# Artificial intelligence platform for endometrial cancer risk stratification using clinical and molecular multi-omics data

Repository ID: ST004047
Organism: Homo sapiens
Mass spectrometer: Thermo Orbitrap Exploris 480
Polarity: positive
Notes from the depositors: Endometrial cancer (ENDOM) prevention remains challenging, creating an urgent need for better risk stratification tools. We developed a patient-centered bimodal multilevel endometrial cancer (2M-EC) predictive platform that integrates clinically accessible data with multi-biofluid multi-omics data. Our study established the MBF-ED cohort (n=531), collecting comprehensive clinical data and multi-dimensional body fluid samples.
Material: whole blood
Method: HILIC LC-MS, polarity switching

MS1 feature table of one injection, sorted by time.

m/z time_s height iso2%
234.206 117 1.3e6 -
489.355 117 7.8e5 -
421.331 117 6.4e5 -
640.550 117 5.8e5 -
467.372 117 5.6e5 -
452.374 117 5.1e5 -
564.359 117 1.3e6 -
404.360 117 7.1e5 -
185.092 117 5.6e5 -
445.331 117 5.4e5 -
223.169 117 5.2e5 -
84.397 118 5.7e6 -
770.568 118 2.7e6 -
652.411 118 8.0e5 -
81.070 118 7.2e5 -
297.243 118 7.0e5 -
752.520 118 5.0e5 -
529.425 118 6.0e5 -
531.440 118 5.3e5 -
88.076 118 5.1e5 -
772.583 119 4.9e6 -
198.185 119 2.3e6 -
81.045 119 2.2e6 -
195.076 119 1.3e6 -
114.091 119 6.2e5 -
582.245 119 4.6e5 -
163.148 120 8.8e5 -
263.237 120 7.5e5 -
332.331 120 8.5e5 -
173.132 120 7.8e5 -
180.175 121 2.4e6 -
208.170 121 2.3e6 -
266.173 121 1.8e6 -
112.059 121 1.1e6 -
746.603 121 8.3e5 -
749.513 121 7.9e5 -
247.094 121 4.7e5 -
84.510 122 1.5e6 -
84.621 122 8.3e5 -
696.438 122 4.5e5 -
244.191 122 2.3e6 -
181.159 122 7.5e5 -
88.022 122 6.7e5 -
85.076 122 5.7e5 -
208.118 122 5.3e5 -
279.094 122 5.2e5 -
799.534 123 1.2e6 -
154.123 123 5.3e5 -
189.644 124 9.5e5 -
122.081 124 5.8e5 -
304.300 124 4.1e6 -
169.134 124 1.3e6 -
722.481 124 9.2e5 -
581.240 124 5.8e5 -
744.590 125 2.9e6 -
125.071 125 2.0e6 -
71.060 125 6.3e5 -
91.054 125 5.4e5 -
84.062 126 1.9e6 -
181.097 126 1.2e6 -
759.502 126 2.2e6 -
84.509 126 2.2e6 -
84.173 126 9.3e5 -
757.512 126 5.3e5 -
663.454 126 5.3e5 -
214.253 127 8.4e5 -
245.096 127 6.2e5 -
721.478 128 2.0e6 -
86.729 128 1.7e6 -
86.097 128 1.3e6 -
582.246 128 8.1e5 -
122.081 128 6.7e5 -
114.091 128 6.3e5 -
237.114 128 6.0e5 -
148.039 128 5.2e5 -
132.987 128 4.8e5 -
794.510 128 1.8e6 -
110.071 128 1.6e6 -
185.077 128 1.1e6 -
88.503 128 7.7e5 -
164.935 128 5.9e5 -
72.044 129 8.8e5 -
84.621 129 7.7e5 -
211.119 129 7.2e5 -
101.071 129 4.9e5 -
74.060 129 4.6e5 -
608.385 130 1.3e6 -
186.222 130 1.0e6 -
221.092 130 7.9e5 -
85.076 130 6.9e5 -
95.060 130 6.5e5 -
200.237 130 6.4e5 -
128.082 130 5.6e5 -
147.055 130 4.9e5 -
279.094 130 4.7e5 -
737.450 130 1.2e6 -
266.139 130 7.2e5 -
829.564 130 6.9e5 -
286.311 130 5.9e5 -
742.538 130 4.7e5 -
428.375 131 1.5e6 -
452.373 131 6.4e5 -
113.046 131 4.6e5 -
771.522 132 7.3e5 -
745.557 132 3.5e6 25
766.534 132 7.6e5 -
130.065 133 2.0e6 -
81.395 133 6.0e5 -
84.044 133 5.6e5 -
448.342 134 9.9e5 -
142.061 134 6.8e5 -
210.185 134 6.1e5 -
228.269 134 6.0e5 -
619.491 135 1.4e6 -
768.494 135 9.4e5 -
770.507 135 8.7e5 -
172.087 135 8.3e5 -
547.435 135 7.6e5 -
845.528 135 7.5e5 -
81.171 135 7.4e5 -
848.556 135 6.0e5 -
823.542 135 5.9e5 -
591.461 136 9.3e5 -
453.368 136 2.5e6 -
752.520 136 2.0e6 -
519.404 136 1.8e6 -
561.413 136 9.7e5 -
735.571 136 8.3e5 -
581.240 136 7.3e5 -
563.428 136 6.9e5 -
635.463 136 6.3e5 -
617.475 137 2.2e6 -
136.062 137 1.9e6 -
583.254 137 1.4e6 -
464.283 137 1.3e6 -
491.372 137 1.3e6 -
844.524 137 8.9e5 -
510.415 137 7.1e5 -
620.494 137 6.5e5 -
584.488 137 6.5e5 -
728.522 137 6.3e5 -
299.258 137 6.2e5 -
574.455 137 5.3e5 -
582.473 137 4.9e5 -
589.445 137 4.8e5 -
616.463 137 4.7e5 -
235.119 138 5.1e6 -
633.448 138 9.8e5 -
162.066 138 7.5e5 -
442.161 138 7.3e5 -
535.398 138 7.0e5 -
247.094 138 6.7e5 -
450.358 138 6.5e5 -
429.376 138 5.6e5 -
118.065 138 5.4e5 -
239.175 138 5.0e5 -
548.222 138 4.7e5 -
207.092 138 4.5e5 -
557.456 138 3.1e6 -
469.388 138 2.9e6 -
433.367 138 2.4e6 -
640.550 138 2.1e6 -
403.357 138 1.6e6 -
405.373 138 1.5e6 -
435.346 138 1.4e6 -
595.493 138 1.2e6 -
638.535 138 1.1e6 -
822.566 138 9.1e5 -
489.356 138 8.3e5 -
437.149 138 8.3e5 -
249.185 138 7.7e5 -
87.064 138 7.5e5 -
467.372 138 7.0e5 -
549.451 138 7.0e5 -
514.447 138 6.7e5 -
838.509 138 6.6e5 -
631.432 138 5.5e5 -
533.383 138 5.2e5 -
543.402 138 5.1e5 -
163.148 138 5.0e5 -
541.462 138 5.0e5 -
234.043 138 4.9e5 -
579.497 139 1.5e6 -
573.451 139 1.3e6 -
465.357 139 1.0e6 -
445.331 139 8.7e5 -
642.565 139 8.6e5 -
531.440 139 8.0e5 -
91.054 139 7.8e5 -
523.434 139 7.0e5 -
520.407 139 6.9e5 -
421.331 139 6.5e5 -
545.419 139 4.8e5 -
461.362 139 4.7e5 -
495.404 139 4.5e5 -
279.232 140 5.0e6 -
559.472 140 3.4e6 -
415.357 140 1.7e6 -
652.411 140 1.1e6 -
593.477 140 1.0e6 -
95.086 140 9.0e5 -
512.431 140 6.0e5 -
258.279 140 3.8e6 -
277.216 140 2.2e6 -
391.357 140 1.3e6 -
505.425 140 1.1e6 -
429.336 140 9.9e5 -
281.248 140 9.7e5 -
539.429 140 4.6e5 -
564.462 141 5.7e5 -
537.414 141 5.7e5 -
580.501 141 5.1e5 -
561.487 141 1.5e6 -
560.475 141 1.5e6 -
502.397 141 9.2e5 -
529.425 141 8.1e5 -
704.522 141 7.8e5 -
245.227 141 6.9e5 -
389.341 141 6.6e5 -
447.347 142 2.1e6 -
463.341 142 6.8e5 -
457.367 142 4.5e5 -
449.363 143 1.5e6 -
475.378 143 1.2e6 -
127.050 143 8.4e5 -
427.361 143 3.6e6 -
501.394 143 2.7e6 -
112.896 143 1.4e6 -
558.459 143 1.1e6 -
706.537 143 8.8e5 -
96.922 143 7.9e5 -
137.046 144 9.9e5 -
798.563 145 8.8e5 -
419.315 145 5.2e5 -
334.295 145 5.1e5 -
200.237 145 1.4e6 -
431.352 145 1.1e6 -
404.360 145 4.9e5 -
223.169 146 1.3e6 -
263.237 146 1.1e6 -
203.081 146 7.2e5 -
154.097 146 4.9e5 -
483.384 146 4.8e5 -
387.326 146 4.8e5 -
503.409 147 2.8e6 -
413.341 147 6.5e5 -
89.843 148 9.7e5 -
214.253 149 9.7e5 -
212.165 149 8.8e5 -
205.159 149 5.6e5 -
772.547 149 5.5e5 -
109.101 149 4.9e5 -
455.352 149 4.6e5 -
84.081 149 5.7e6 -
151.061 149 5.5e6 -
521.420 149 4.0e6 -
817.593 149 2.1e6 -
220.108 149 9.4e5 -
138.055 149 8.9e5 -
81.070 149 8.4e5 -
555.441 150 5.3e5 -
875.071 151 9.1e5 -
104.107 151 8.7e5 -
696.438 151 8.0e5 -
712.068 151 7.0e5 -
485.399 151 5.6e5 -
403.321 151 5.5e5 -
175.087 151 1.4e6 -
473.362 151 1.4e6 -
774.544 151 5.9e5 -
476.381 151 5.4e5 -
844.620 152 9.6e5 -
861.619 152 8.2e5 -
286.311 152 6.9e5 -
310.201 152 5.5e5 -
406.151 152 5.1e5 -
594.480 152 5.0e5 -
856.582 153 4.4e6 -
816.590 153 4.3e6 -
858.599 153 2.9e6 -
846.637 153 9.8e5 -
711.069 153 8.4e5 -
191.082 153 8.6e5 -
157.076 153 6.8e5 -
251.201 154 1.9e6 -
228.269 154 1.2e6 -
174.079 154 9.4e5 -
297.242 154 8.9e5 -
554.057 154 8.1e5 -
832.637 154 7.1e5 -
215.103 154 6.2e5 -
179.041 155 7.8e5 -
552.060 155 7.8e5 -
338.050 155 6.7e5 -
822.635 155 2.7e6 -
764.559 155 2.0e6 -
860.614 155 1.9e6 -
85.175 155 1.2e6 -
340.047 155 7.8e5 -
850.667 155 7.5e5 -
90.957 155 5.9e5 -
820.624 156 5.8e6 -
92.734 156 2.5e6 -
92.510 156 1.9e6 -
92.845 156 1.4e6 -
477.393 156 1.2e6 -
88.401 156 1.1e6 -
88.066 156 9.7e5 -
274.275 156 8.8e5 -
86.729 157 2.1e6 -
765.561 157 1.7e6 -
553.058 157 1.3e6 -
752.557 157 9.9e5 -
92.286 157 9.3e5 -
92.621 157 8.9e5 -
90.179 157 2.9e6 -
88.290 157 1.7e6 -
750.542 157 1.5e6 -
818.562 157 1.1e6 -
748.526 157 1.0e6 -
200.237 158 3.9e6 -
844.525 158 3.9e6 -
90.067 159 5.6e6 -
796.582 159 5.1e6 -
820.525 159 4.0e6 -
820.582 159 3.7e6 -
793.554 159 2.2e6 -
846.537 159 1.6e6 -
848.554 159 9.4e5 -
870.600 159 8.9e5 -
782.645 159 3.7e6 -
89.955 159 3.4e6 -
504.412 159 1.0e6 -
86.729 160 3.1e6 -
794.566 160 2.7e6 -
100.076 160 2.4e6 -
769.554 160 1.9e6 -
89.395 160 1.5e6 -
802.535 161 2.1e6 -
821.529 161 1.9e6 -
85.399 161 1.4e6 -
195.644 161 1.3e6 -
798.597 162 1.8e6 -
792.551 162 5.0e6 -
185.077 162 4.5e6 -
86.729 162 4.3e6 -
768.552 162 4.0e6 -
84.062 162 2.4e6 -
822.536 162 1.9e6 -
740.558 162 1.8e6 -
795.568 162 1.7e6 -
125.000 162 1.6e6 -
99.055 162 1.3e6 -
401.345 163 2.4e6 -
766.535 163 1.4e6 -
713.066 164 1.5e6 -
125.071 164 1.1e6 -
87.512 165 3.3e6 -
86.729 165 2.8e6 -
784.678 165 2.3e6 -
464.283 165 1.3e6 -
267.059 165 9.2e5 -
770.566 166 5.1e6 -
521.419 166 4.6e6 -
86.097 166 4.1e6 -
84.510 166 4.1e6 -
84.062 166 4.0e6 -
84.509 166 3.7e6 -
84.621 166 2.2e6 -
189.644 166 1.9e6 -
578.486 166 1.5e6 -
189.895 166 9.7e5 -
280.235 166 7.7e5 -
796.524 166 5.7e6 -
245.077 166 1.5e6 -
711.070 166 1.4e6 -
175.087 166 1.3e6 -
288.254 166 1.0e6 -
81.045 167 6.7e5 -
81.395 168 9.9e5 -
551.061 168 7.2e5 -
712.069 168 1.7e6 -
729.527 168 8.9e5 -
742.538 168 8.2e5 -
398.326 169 2.7e6 -
728.521 169 1.2e6 -
475.377 169 1.0e6 -
223.169 169 9.3e5 -
81.171 169 8.8e5 -
729.591 169 8.8e5 -
403.357 169 7.2e5 -
448.348 169 6.5e5 -
705.526 170 4.8e5 -
557.456 170 1.0e6 -
824.576 170 7.1e5 -
229.082 170 6.4e5 -
81.070 170 5.9e5 -
333.144 170 5.8e5 -
818.406 171 7.0e5 -
220.108 171 5.6e5 -
